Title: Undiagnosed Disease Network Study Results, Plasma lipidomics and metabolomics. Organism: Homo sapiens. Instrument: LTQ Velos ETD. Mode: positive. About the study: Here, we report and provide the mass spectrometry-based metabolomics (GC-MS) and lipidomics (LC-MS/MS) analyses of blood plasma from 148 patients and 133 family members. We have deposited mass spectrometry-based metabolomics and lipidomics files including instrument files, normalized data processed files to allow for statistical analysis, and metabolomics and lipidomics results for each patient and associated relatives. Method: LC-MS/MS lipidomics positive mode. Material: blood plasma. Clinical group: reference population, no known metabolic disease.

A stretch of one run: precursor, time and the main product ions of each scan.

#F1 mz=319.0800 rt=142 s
mz_values = [99.0360, 101.1168, 109.1445, 133.0995, 149.1469, 157.0771, 158.1582, 191.1895, 193.1812, 243.0349, 259.1924, 261.2243, 273.2653, 277.2390, 283.2400, 291.3055, 301.1414, 302.2350]
intensity_values = [14, 5, 6, 7, 5, 16, 9, 6, 8, 8, 10, 6, 11, 10, 8, 6, 100, 55]

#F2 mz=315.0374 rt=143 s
mz_values = [169.1302, 209.1417, 219.0921, 255.2231, 257.1239, 269.2015, 279.1308, 282.9751, 287.1200, 296.1909, 297.1238, 298.1917]
intensity_values = [5, 4, 7, 15, 5, 23, 11, 100, 26, 9, 86, 20]

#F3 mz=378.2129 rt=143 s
mz_values = [97.1120, 99.0426, 100.8886, 113.1178, 115.0565, 123.0623, 141.0885, 155.1490, 157.0844, 159.1451, 248.2659, 261.1035, 315.2485, 318.3486, 333.3352, 343.2498, 360.2335, 361.2257]
intensity_values = [24, 38, 22, 15, 26, 17, 16, 7, 29, 8, 19, 12, 8, 13, 7, 23, 61, 100]

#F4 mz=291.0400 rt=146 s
mz_values = [126.9799, 165.0191, 213.0413, 258.9984, 273.0760, 274.1508]
intensity_values = [7, 14, 79, 100, 39, 11]

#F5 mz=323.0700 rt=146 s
mz_values = [97.0050, 101.0599, 127.0158, 149.0367, 167.0473, 179.0472, 196.0457, 197.0580, 227.0687, 245.0791, 273.0297, 291.0402]
intensity_values = [20, 4, 100, 8, 12, 7, 6, 65, 51, 46, 15, 4]

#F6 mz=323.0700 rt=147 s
mz_values = [197.0903, 227.0392, 245.0806, 273.0485, 291.0266, 305.0560]
intensity_values = [21, 29, 100, 17, 66, 62]

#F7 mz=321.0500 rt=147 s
mz_values = [155.1344, 165.1043, 195.0584, 261.2017, 263.2507, 275.2774, 279.0887, 285.2488, 302.1759, 303.2056, 304.2149]
intensity_values = [5, 4, 100, 7, 4, 6, 17, 8, 4, 45, 5]

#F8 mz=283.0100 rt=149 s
mz_values = [89.0691, 123.0777, 133.0564, 137.0717, 169.1586, 177.0627, 195.1291, 209.1190, 219.2148, 221.1490, 223.1046, 225.1608, 237.1275, 239.1492, 241.2503, 247.2258, 255.1799, 265.1692]
intensity_values = [56, 8, 99, 5, 5, 100, 21, 5, 5, 11, 6, 9, 17, 16, 7, 11, 5, 85]

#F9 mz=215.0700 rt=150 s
mz_values = [71.0973, 83.0805, 97.0412, 101.0793, 119.0688, 165.0256, 197.0934]
intensity_values = [7, 18, 11, 25, 100, 10, 8]

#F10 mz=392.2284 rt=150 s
mz_values = [97.1004, 99.0714, 111.1250, 113.0926, 115.0315, 123.1558, 149.1119, 157.0452, 171.1303, 261.0857, 262.2355, 280.1927, 329.0388, 337.0596, 357.2142, 373.3176, 374.2423, 375.1779]
intensity_values = [14, 28, 13, 20, 13, 13, 12, 27, 12, 21, 11, 16, 14, 18, 39, 35, 64, 100]

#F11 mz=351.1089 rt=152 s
mz_values = [104.9926, 123.0419, 123.0808, 171.1205, 177.0892, 179.0678, 181.0850, 193.0839, 209.0797, 223.0953, 237.1106, 249.1474, 263.1275, 263.1648, 291.1209, 291.1574, 293.1368, 319.1148]
intensity_values = [18, 100, 12, 16, 16, 29, 12, 23, 14, 12, 76, 22, 21, 13, 34, 31, 31, 12]

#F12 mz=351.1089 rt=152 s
mz_values = [123.0875, 137.1581, 165.1639, 177.1113, 179.1103, 193.0704, 223.1253, 235.1319, 237.1308, 249.1640, 251.1290, 263.2414, 268.9816, 277.2411, 291.0920, 293.2199, 319.1880, 333.2230]
intensity_values = [32, 12, 11, 13, 20, 26, 12, 12, 67, 16, 27, 28, 33, 15, 79, 38, 26, 100]

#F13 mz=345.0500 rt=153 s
mz_values = [104.9925, 127.0157, 148.9978, 180.9787, 219.0400, 227.0687, 249.0506, 262.9823, 313.0225, 345.0485]
intensity_values = [18, 1, 2, 2, 2, 2, 4, 27, 8, 100]

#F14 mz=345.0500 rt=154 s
mz_values = [262.9829, 313.0695, 327.1884, 328.2741]
intensity_values = [100, 28, 6, 7]

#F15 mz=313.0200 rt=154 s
mz_values = [122.9692, 137.1599, 169.0949, 181.1107, 183.0712, 195.1561, 209.1457, 213.1166, 225.0815, 231.0300, 235.0468, 239.1997, 253.1734, 254.9623, 267.1195, 281.0307, 295.1695, 296.2617]
intensity_values = [18, 27, 14, 80, 37, 39, 25, 16, 43, 30, 14, 22, 36, 52, 37, 19, 100, 16]

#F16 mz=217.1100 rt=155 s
mz_values = [103.0834, 121.1588, 136.9985, 143.1817, 155.2031, 157.1765, 158.1107, 159.1171, 161.1068, 171.2062, 173.1927, 175.2176, 176.0759, 181.1388, 186.8775, 189.1884, 199.1711, 200.1286]
intensity_values = [5, 13, 4, 5, 24, 9, 10, 20, 7, 9, 100, 37, 15, 4, 6, 22, 78, 18]

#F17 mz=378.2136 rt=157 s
mz_values = [96.9590, 99.0315, 101.0789, 113.1389, 115.0928, 140.9940, 157.1398, 248.2379, 289.3485, 290.1395, 296.1029, 318.1313, 319.2764, 320.1870, 343.1559, 359.2722, 360.2745, 361.1802]
intensity_values = [34, 67, 37, 31, 36, 31, 58, 54, 29, 36, 26, 41, 21, 24, 38, 32, 98, 100]

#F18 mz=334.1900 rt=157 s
mz_values = [97.1336, 101.0571, 109.0667, 113.0746, 131.0457, 149.1095, 157.1122, 167.1261, 169.0547, 171.1260, 176.1427, 257.2062, 273.9923, 275.1284, 299.0484, 302.1873, 316.2107, 317.1880]
intensity_values = [22, 33, 20, 21, 15, 20, 31, 15, 33, 23, 41, 18, 19, 15, 22, 21, 60, 100]

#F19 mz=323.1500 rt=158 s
mz_values = [97.0050, 123.0420, 127.0159, 137.0579, 164.9226, 193.0844, 197.0581, 209.0792, 223.0948, 227.0689, 235.0948, 235.1315, 245.0791, 262.8988, 263.1264, 273.0307, 280.9095, 323.1482]
intensity_values = [2, 5, 11, 1, 1, 4, 7, 13, 3, 5, 1, 2, 5, 7, 9, 1, 3, 100]

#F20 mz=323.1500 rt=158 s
mz_values = [123.0406, 137.0542, 175.2160, 193.0980, 197.0788, 209.1598, 223.1151, 227.0772, 235.2346, 245.1008, 249.2505, 263.0782, 265.1379, 273.0024, 277.1863, 291.0341, 305.1491, 323.1538]
intensity_values = [23, 11, 11, 34, 19, 56, 35, 21, 28, 98, 13, 90, 17, 17, 13, 77, 100, 29]

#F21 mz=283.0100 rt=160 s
mz_values = [89.0384, 123.1028, 133.0538, 137.0703, 153.1162, 169.1492, 177.0720, 195.0951, 201.0710, 209.0015, 221.0906, 223.1258, 225.1634, 237.2592, 239.1709, 247.1011, 251.1840, 265.1538]
intensity_values = [36, 23, 53, 10, 11, 13, 72, 40, 10, 65, 13, 27, 30, 22, 9, 11, 14, 100]

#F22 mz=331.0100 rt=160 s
mz_values = [98.9846, 104.9924, 132.9875, 147.0040, 164.9298, 173.0193, 175.0344, 186.0592, 203.1078, 217.0501, 248.9668, 249.0616, 249.1089, 262.9830, 271.0920, 273.1093, 298.9849, 331.0123]
intensity_values = [1, 5, 1, 1, 1, 2, 1, 2, 2, 1, 1, 1, 2, 2, 3, 2, 2, 100]

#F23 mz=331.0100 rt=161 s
mz_values = [203.1487, 227.0106, 231.1904, 243.1945, 248.9780, 253.0422, 255.1666, 257.1288, 263.1065, 271.0833, 273.1596, 285.1674, 298.1878, 299.0507, 303.1852, 312.1758, 313.0972, 314.1557]
intensity_values = [27, 14, 13, 12, 83, 28, 14, 11, 14, 31, 17, 14, 10, 78, 10, 19, 100, 19]

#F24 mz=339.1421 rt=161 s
mz_values = [123.0298, 137.0733, 181.1331, 193.1416, 209.0296, 224.9940, 237.2032, 239.0451, 251.0928, 257.0338, 265.0820, 267.1578, 277.1833, 279.0969, 280.9835, 293.1143, 303.1930, 321.1883]
intensity_values = [31, 18, 17, 22, 100, 29, 14, 24, 67, 40, 27, 14, 14, 90, 20, 17, 15, 86]

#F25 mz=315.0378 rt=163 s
mz_values = [123.0838, 181.1840, 183.2180, 187.1271, 211.1010, 219.1555, 225.1331, 227.1315, 233.0685, 241.0836, 255.2490, 269.1588, 271.2027, 283.0172, 287.1388, 296.3094, 297.2526, 298.2335]
intensity_values = [5, 5, 5, 5, 6, 9, 8, 8, 9, 8, 22, 16, 7, 100, 8, 5, 51, 12]

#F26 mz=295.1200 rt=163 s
mz_values = [123.0313, 137.1396, 179.1876, 181.0963, 191.2120, 193.1741, 195.1708, 207.0493, 221.2054, 233.2927, 235.1131, 237.1149, 249.2801, 251.2044, 259.2759, 263.1603, 276.1904, 277.2237]
intensity_values = [29, 16, 9, 23, 13, 7, 12, 31, 6, 10, 29, 27, 17, 7, 11, 8, 10, 100]

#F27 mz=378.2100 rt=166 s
mz_values = [97.0647, 99.0439, 101.0599, 131.0708, 167.9368, 262.9393, 280.0075, 290.1462, 360.1958]
intensity_values = [96, 100, 55, 33, 28, 26, 33, 33, 38]

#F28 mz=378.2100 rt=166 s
mz_values = [97.0565, 99.0828, 111.0975, 113.0909, 115.0414, 123.1468, 141.0757, 155.0967, 157.1701, 247.1283, 289.3134, 290.2006, 317.1726, 318.2244, 343.1514, 359.3482, 360.2328, 361.2497]
intensity_values = [36, 34, 13, 22, 29, 15, 12, 12, 28, 17, 18, 14, 13, 26, 28, 22, 75, 100]

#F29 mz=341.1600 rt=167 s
mz_values = [123.0401, 137.1226, 181.0829, 183.0544, 193.0784, 197.1438, 209.0841, 211.0895, 223.1805, 235.1370, 237.1730, 253.0977, 259.0886, 267.1490, 281.1687, 295.2636, 309.2173, 323.0984]
intensity_values = [11, 12, 24, 33, 18, 13, 100, 12, 15, 14, 13, 44, 14, 23, 23, 12, 12, 55]

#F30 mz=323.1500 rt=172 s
mz_values = [123.0517, 137.0761, 179.0893, 193.1000, 207.0652, 209.0944, 223.0918, 235.1309, 245.0561, 249.1602, 251.1504, 263.0971, 265.1427, 277.2178, 287.1722, 291.1347, 304.3783, 305.1953]
intensity_values = [17, 9, 9, 18, 7, 48, 26, 23, 13, 8, 8, 56, 19, 19, 11, 16, 9, 100]

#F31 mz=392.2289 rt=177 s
mz_values = [97.1316, 101.1143, 109.0391, 111.0546, 113.0833, 115.1418, 123.1004, 157.0977, 169.0471, 187.1078, 262.2336, 315.2177, 329.2451, 341.2535, 347.2352, 357.2544, 374.2872, 375.1873]
intensity_values = [24, 10, 14, 10, 26, 21, 12, 27, 18, 10, 19, 10, 15, 19, 11, 45, 58, 100]

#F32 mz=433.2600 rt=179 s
mz_values = [113.1390, 123.0967, 127.0622, 210.9782, 303.2357, 305.1915, 321.0187, 333.1873, 345.1501, 373.1112, 375.1893, 387.2940, 389.3418, 391.2823, 397.2203, 398.1347, 415.2654, 416.2166]
intensity_values = [5, 6, 5, 6, 8, 5, 7, 5, 11, 18, 10, 6, 7, 6, 7, 17, 100, 87]

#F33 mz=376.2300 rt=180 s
mz_values = [97.0098, 99.0502, 111.1081, 113.0540, 115.0989, 123.0675, 141.1183, 157.0555, 169.0583, 246.1310, 299.1634, 300.9453, 313.2487, 315.9707, 331.1774, 341.1093, 358.2755, 359.1580]
intensity_values = [12, 31, 5, 10, 5, 6, 6, 49, 6, 6, 6, 5, 6, 5, 5, 45, 18, 100]

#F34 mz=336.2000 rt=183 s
mz_values = [97.0841, 109.1495, 111.1053, 113.1302, 115.0771, 123.1298, 131.0947, 159.0770, 189.1827, 269.2509, 276.3109, 277.2630, 285.2188, 300.3059, 301.2511, 317.3517, 318.2677, 319.2153]
intensity_values = [18, 10, 11, 10, 22, 16, 19, 11, 10, 10, 19, 27, 11, 12, 17, 13, 100, 61]

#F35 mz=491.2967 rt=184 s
mz_values = [113.0907, 115.1324, 123.0725, 125.0397, 139.1335, 155.1769, 157.1347, 183.1277, 362.2018, 404.3383, 415.1540, 429.3171, 432.3167, 434.2827, 457.2799, 473.5464, 474.4914, 475.2960]
intensity_values = [17, 14, 22, 8, 10, 9, 21, 9, 30, 9, 16, 11, 16, 9, 38, 20, 100, 75]

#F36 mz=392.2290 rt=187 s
mz_values = [99.0478, 111.1484, 113.0159, 115.0573, 123.0485, 125.0596, 127.0266, 141.1416, 149.0553, 157.1075, 262.1467, 329.2131, 337.0957, 341.1879, 357.1938, 373.3583, 374.2678, 375.1958]
intensity_values = [31, 12, 22, 19, 12, 12, 13, 12, 11, 27, 10, 14, 21, 13, 35, 16, 49, 100]

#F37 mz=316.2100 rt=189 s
mz_values = [176.1193, 184.1652, 216.1366, 239.0854, 256.1924, 257.1830, 260.2149, 281.1687, 298.1712, 299.1491]
intensity_values = [16, 4, 100, 5, 6, 5, 7, 5, 7, 40]

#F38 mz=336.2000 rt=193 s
mz_values = [97.0650, 99.0438, 111.0809, 131.0711, 156.8561, 162.1079, 277.1375, 318.2125]
intensity_values = [90, 31, 34, 51, 28, 38, 47, 100]

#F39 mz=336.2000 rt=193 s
mz_values = [97.0605, 101.1317, 113.0744, 115.0873, 123.1337, 131.1058, 206.0265, 248.2430, 273.2117, 276.2343, 277.1528, 278.1762, 285.1603, 300.2550, 301.2439, 317.2505, 318.2734, 319.2157]
intensity_values = [18, 18, 7, 9, 12, 11, 8, 12, 8, 11, 26, 10, 10, 11, 10, 7, 100, 51]

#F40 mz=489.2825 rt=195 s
mz_values = [255.1514, 299.1308, 327.1939, 359.2485, 369.2563, 401.2300, 415.2079, 425.3952, 429.2958, 431.2795, 443.3718, 445.2973, 453.3124, 454.2367, 471.2119, 472.3257, 480.8849, 489.2865]
intensity_values = [9, 10, 10, 16, 9, 21, 9, 8, 14, 15, 9, 11, 16, 21, 100, 71, 44, 53]

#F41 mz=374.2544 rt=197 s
mz_values = [97.1243, 113.0611, 123.1190, 146.1052, 169.0793, 297.1724, 311.2470, 329.3065, 339.1458, 356.2558, 357.1983]
intensity_values = [5, 17, 5, 65, 7, 17, 8, 7, 16, 16, 100]

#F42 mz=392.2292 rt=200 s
mz_values = [97.0933, 99.0603, 101.0897, 111.0421, 113.0560, 115.1371, 123.0768, 149.0208, 157.0177, 171.1136, 262.1988, 279.3044, 329.3035, 332.2527, 357.1973, 373.3492, 374.3609, 375.2125]
intensity_values = [14, 23, 9, 9, 23, 16, 18, 13, 20, 9, 12, 9, 9, 9, 49, 20, 68, 100]

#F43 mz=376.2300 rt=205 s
mz_values = [97.0439, 99.0501, 101.0547, 111.0287, 113.0209, 115.0956, 123.0807, 125.0458, 141.0977, 157.0320, 169.1879, 299.0905, 312.9822, 331.2879, 341.1727, 357.2940, 358.2455, 359.1603]
intensity_values = [13, 31, 5, 5, 9, 7, 5, 5, 5, 49, 6, 12, 5, 6, 36, 9, 21, 100]

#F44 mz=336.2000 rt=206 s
mz_values = [97.1120, 99.1365, 101.0752, 111.1189, 113.1002, 115.1326, 123.1439, 159.1295, 210.2377, 248.2304, 273.2027, 276.2351, 278.2607, 290.2451, 300.2556, 301.1301, 318.1975, 319.2241]
intensity_values = [9, 6, 9, 11, 6, 14, 11, 6, 5, 5, 6, 17, 6, 5, 11, 12, 100, 45]

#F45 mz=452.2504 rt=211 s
mz_values = [97.1196, 99.0684, 111.1437, 113.0432, 115.1330, 123.0223, 157.0540, 387.2385, 388.1478, 389.2942, 392.1947, 395.1636, 396.0552, 417.2728, 433.1848, 434.2227, 435.2967, 443.8519]
intensity_values = [16, 27, 21, 35, 15, 25, 22, 18, 30, 14, 22, 33, 49, 13, 62, 100, 43, 13]

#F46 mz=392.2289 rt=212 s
mz_values = [101.0836, 111.1511, 113.0747, 115.0424, 127.0548, 141.0738, 149.0668, 153.0963, 157.1031, 262.1699, 280.2570, 329.2649, 332.2129, 341.2862, 357.2075, 373.4171, 374.2983, 375.2104]
intensity_values = [9, 9, 33, 19, 10, 12, 13, 8, 26, 10, 8, 11, 12, 10, 38, 11, 60, 100]

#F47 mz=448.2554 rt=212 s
mz_values = [97.0582, 99.0335, 109.1132, 113.1212, 115.1191, 123.1543, 141.1762, 157.0538, 169.1602, 204.1503, 318.2119, 371.2029, 385.2825, 403.2935, 413.3220, 429.3574, 430.3385, 431.2185]
intensity_values = [14, 17, 11, 10, 10, 16, 9, 16, 27, 8, 33, 13, 11, 13, 32, 11, 38, 100]

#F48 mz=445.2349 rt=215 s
mz_values = [255.0442, 271.0316, 327.1789, 341.2027, 357.2231, 369.1718, 381.2443, 382.2342, 385.2263, 399.2172, 400.4227, 409.3034, 410.2378, 411.2516, 427.2034, 428.2552, 429.1186, 436.8560]
intensity_values = [8, 9, 6, 6, 7, 7, 6, 9, 13, 21, 8, 17, 10, 6, 100, 52, 32, 20]

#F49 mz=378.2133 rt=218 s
mz_values = [97.0517, 99.0118, 101.0472, 109.1232, 111.0977, 113.0834, 115.0349, 123.1317, 137.1802, 141.1772, 142.0967, 155.1220, 157.1113, 171.0962, 248.1485, 343.1597, 360.2798, 361.2424]
intensity_values = [77, 94, 47, 17, 37, 68, 51, 45, 22, 44, 36, 17, 59, 27, 46, 27, 69, 100]

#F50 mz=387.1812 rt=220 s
mz_values = [97.0460, 105.0556, 119.0278, 127.0563, 233.1339, 263.0469, 265.0564, 281.1118, 331.1196, 369.2627, 370.2806]
intensity_values = [5, 100, 6, 17, 5, 15, 10, 45, 7, 13, 5]

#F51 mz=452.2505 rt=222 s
mz_values = [97.0543, 99.1090, 111.0986, 113.1543, 115.0167, 123.0989, 157.0726, 363.2731, 388.1628, 391.3870, 392.3354, 395.1388, 396.1664, 407.3198, 417.2972, 433.3739, 434.3025, 435.3383]
intensity_values = [12, 20, 12, 19, 10, 17, 13, 9, 34, 14, 14, 22, 47, 9, 10, 32, 100, 32]

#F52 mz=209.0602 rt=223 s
mz_values = [109.1321, 113.0393, 135.1369, 149.1584, 151.1403, 163.1431, 167.1761, 173.1415, 181.2126, 191.1355]
intensity_values = [5, 9, 7, 15, 13, 14, 25, 7, 7, 100]

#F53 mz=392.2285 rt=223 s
mz_values = [97.1071, 98.9955, 111.1505, 113.0428, 115.0662, 123.0717, 127.1621, 157.1263, 171.0823, 262.1693, 329.2717, 332.1487, 341.2531, 356.2891, 357.2292, 373.4148, 374.3845, 375.1667]
intensity_values = [27, 31, 12, 32, 18, 12, 10, 33, 13, 13, 19, 18, 11, 12, 41, 18, 100, 100]

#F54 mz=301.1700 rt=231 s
mz_values = [106.0650, 153.0927, 240.2335, 255.2089, 268.0948, 283.1349, 283.1711, 283.2055]
intensity_values = [16, 18, 100, 15, 15, 22, 24, 29]

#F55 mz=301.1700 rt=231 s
mz_values = [113.0555, 137.1559, 153.1499, 159.1996, 187.2003, 201.2056, 213.0691, 227.2707, 240.2567, 241.1593, 243.2215, 255.3083, 259.2578, 265.2613, 273.1864, 283.1510, 284.1093, 301.1706]
intensity_values = [6, 5, 7, 5, 5, 6, 14, 6, 24, 25, 6, 23, 9, 8, 8, 100, 29, 24]

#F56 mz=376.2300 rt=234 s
mz_values = [97.1011, 99.0596, 109.1137, 111.0867, 113.1412, 123.0627, 141.0442, 157.0326, 169.0603, 171.1137, 246.2274, 299.2686, 313.1561, 316.1131, 331.2807, 341.2029, 358.3601, 359.2120]
intensity_values = [13, 40, 5, 7, 8, 8, 7, 47, 9, 6, 6, 7, 8, 7, 11, 42, 22, 100]

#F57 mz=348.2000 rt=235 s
mz_values = [97.0293, 99.0677, 109.0602, 113.1447, 115.1400, 123.0392, 125.1406, 157.1101, 169.0890, 171.1559, 185.1494, 271.1485, 285.1655, 288.1994, 303.2065, 313.1122, 330.3370, 331.1329]
intensity_values = [10, 10, 4, 16, 5, 7, 5, 7, 12, 5, 6, 5, 7, 6, 6, 25, 42, 100]

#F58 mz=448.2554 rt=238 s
mz_values = [97.0519, 99.0275, 109.0584, 115.0082, 123.0824, 141.1314, 157.1186, 169.0708, 318.2003, 371.3141, 385.2481, 392.0962, 403.2972, 412.3728, 413.2215, 429.3283, 430.3480, 431.2517]
intensity_values = [10, 17, 13, 14, 11, 10, 14, 26, 39, 14, 12, 49, 13, 11, 34, 37, 69, 100]

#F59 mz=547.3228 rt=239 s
mz_values = [277.2358, 321.2533, 417.2011, 418.2951, 487.1515, 512.2884, 528.6946, 529.4028, 530.3264]
intensity_values = [6, 5, 65, 25, 7, 7, 24, 100, 70]

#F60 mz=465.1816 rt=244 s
mz_values = [331.1096, 387.1876, 409.0956, 433.1291, 447.2605]
intensity_values = [4, 67, 98, 100, 7]

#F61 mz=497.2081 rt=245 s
mz_values = [197.0790, 401.2428, 419.1976, 441.1517, 447.1650, 465.1863, 479.2086]
intensity_values = [13, 42, 100, 4, 23, 53, 28]

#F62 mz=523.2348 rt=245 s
mz_values = [237.0186, 265.1956, 279.2470, 293.1729, 307.1611, 337.3445, 393.3087, 409.2256, 435.3507, 447.4562, 449.3887, 463.2977, 465.3050, 477.4186, 487.3514, 504.6526, 505.4074, 506.3729]
intensity_values = [9, 8, 12, 9, 9, 9, 21, 14, 19, 26, 9, 29, 100, 9, 13, 45, 76, 12]

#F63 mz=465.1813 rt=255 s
mz_values = [387.1960, 409.0959, 433.1769]
intensity_values = [67, 74, 100]

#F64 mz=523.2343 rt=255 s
mz_values = [279.2959, 335.3695, 337.0934, 351.2162, 363.2207, 381.2676, 393.1885, 407.3333, 435.2527, 447.3472, 461.3886, 463.2485, 465.2331, 487.2647, 504.4420, 505.3806, 506.3456, 512.0826]
intensity_values = [5, 8, 7, 5, 5, 5, 13, 5, 9, 7, 5, 14, 100, 5, 15, 47, 5, 5]

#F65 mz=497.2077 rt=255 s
mz_values = [197.0729, 401.2314, 419.2260, 440.1680, 441.1707, 447.1809, 465.2184, 479.2202]
intensity_values = [12, 42, 100, 6, 6, 21, 54, 26]

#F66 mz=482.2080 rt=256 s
mz_values = [421.3202, 422.3312, 463.3382, 464.3546, 465.2241]
intensity_values = [5, 5, 8, 16, 100]

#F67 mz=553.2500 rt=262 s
mz_values = [251.1913, 309.1555, 423.2667, 465.3115, 466.2828, 492.4632, 493.3030, 495.2030, 535.3360]
intensity_values = [4, 4, 8, 11, 5, 4, 7, 100, 20]

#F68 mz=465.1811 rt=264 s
mz_values = [387.1744, 409.0901, 433.1788]
intensity_values = [61, 79, 100]

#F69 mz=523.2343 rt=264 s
mz_values = [263.1467, 335.2467, 363.3755, 393.2533, 447.3838, 449.2340, 463.2274, 465.2268, 504.6664, 505.3151]
intensity_values = [5, 7, 5, 6, 14, 4, 7, 100, 9, 27]

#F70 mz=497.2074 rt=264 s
mz_values = [197.0384, 401.2271, 419.2370, 440.1777, 441.1732, 447.2015, 465.2019, 479.2397]
intensity_values = [13, 42, 100, 9, 7, 23, 53, 27]

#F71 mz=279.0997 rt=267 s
mz_values = [135.1673, 137.1328, 141.1871, 151.1280, 165.1071, 181.2159, 191.2033, 205.1377, 219.0970, 221.1599, 233.1971, 243.1842, 261.1920, 262.2631]
intensity_values = [5, 5, 6, 4, 7, 4, 5, 7, 11, 9, 14, 18, 100, 7]

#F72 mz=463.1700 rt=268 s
mz_values = [275.0090, 351.0406, 407.1031, 463.1656]
intensity_values = [10, 17, 100, 29]

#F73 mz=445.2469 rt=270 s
mz_values = [227.2494, 311.3870, 313.2396, 357.2221, 381.2798, 385.2717, 387.2597, 389.2513, 399.3503, 401.4280, 403.1628, 409.3197, 410.2380, 426.4201, 427.3283, 428.2443, 429.0968, 436.8669]
intensity_values = [8, 7, 12, 10, 14, 23, 13, 8, 12, 7, 7, 21, 11, 12, 100, 46, 34, 28]

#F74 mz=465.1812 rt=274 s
mz_values = [331.1444, 387.1818, 409.0722, 433.1692]
intensity_values = [4, 67, 43, 100]
